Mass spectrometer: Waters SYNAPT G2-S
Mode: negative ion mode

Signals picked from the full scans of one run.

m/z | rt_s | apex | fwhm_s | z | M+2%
113.023 | 230 | 3.7e3 | 7 | - | -
873.184 | 230 | 3.3e3 | 5 | 1 | -
485.098 | 230 | 2.9e3 | 6 | 1 | -
241.084 | 230 | 2.7e3 | 6 | - | -
807.328 | 230 | 2.0e3 | 5 | 1 | -
123.044 | 230 | 1.9e3 | 23 | 1 | -
636.165 | 230 | 1.8e3 | 7 | - | -
517.035 | 230 | 1.4e3 | 5 | - | -
501.063 | 230 | 1.2e3 | 6 | - | -
355.114 | 230 | 1.1e3 | 6 | - | -
306.991 | 230 | 8.0e2 | 13 | - | -
447.149 | 230 | 7.2e2 | 4 | - | -
399.103 | 230 | 6.7e2 | 5 | - | -
854.202 | 230 | 6.7e2 | 5 | - | -
819.286 | 230 | 5.8e2 | 5 | - | -
135.044 | 230 | 4.9e2 | 5 | - | -
119.049 | 230 | 4.8e2 | 11 | - | -
447.018 | 230 | 3.1e2 | 33 | - | -
851.223 | 231 | 2.4e3 | 7 | - | -
204.003 | 231 | 1.4e3 | 20 | - | -
455.067 | 231 | 1.1e3 | 6 | - | -
739.267 | 231 | 1.0e3 | 5 | - | -
243.120 | 231 | 1.0e3 | 5 | - | -
121.029 | 231 | 6.8e2 | 7 | - | -
303.214 | 231 | 5.6e2 | 5 | - | -
381.173 | 231 | 5.3e2 | 19 | - | -
450.174 | 231 | 3.2e2 | 5 | - | -
245.137 | 233 | 3.3e3 | 7 | 1 | -
447.123 | 233 | 2.2e3 | 5 | - | -
801.282 | 233 | 1.8e3 | 5 | 1 | -
218.046 | 233 | 1.1e3 | 9 | - | -
189.111 | 233 | 7.9e2 | 5 | - | -
346.129 | 233 | 5.4e2 | 13 | - | -
323.155 | 233 | 2.7e2 | 7 | - | -
260.093 | 233 | 2.6e2 | 12 | - | -
256.152 | 234 | 4.3e3 | 5 | - | -
401.176 | 234 | 4.0e3 | 6 | - | -
193.034 | 234 | 3.2e3 | 5 | 1 | -
387.197 | 234 | 3.0e3 | 6 | - | -
186.112 | 234 | 2.8e3 | 5 | - | -
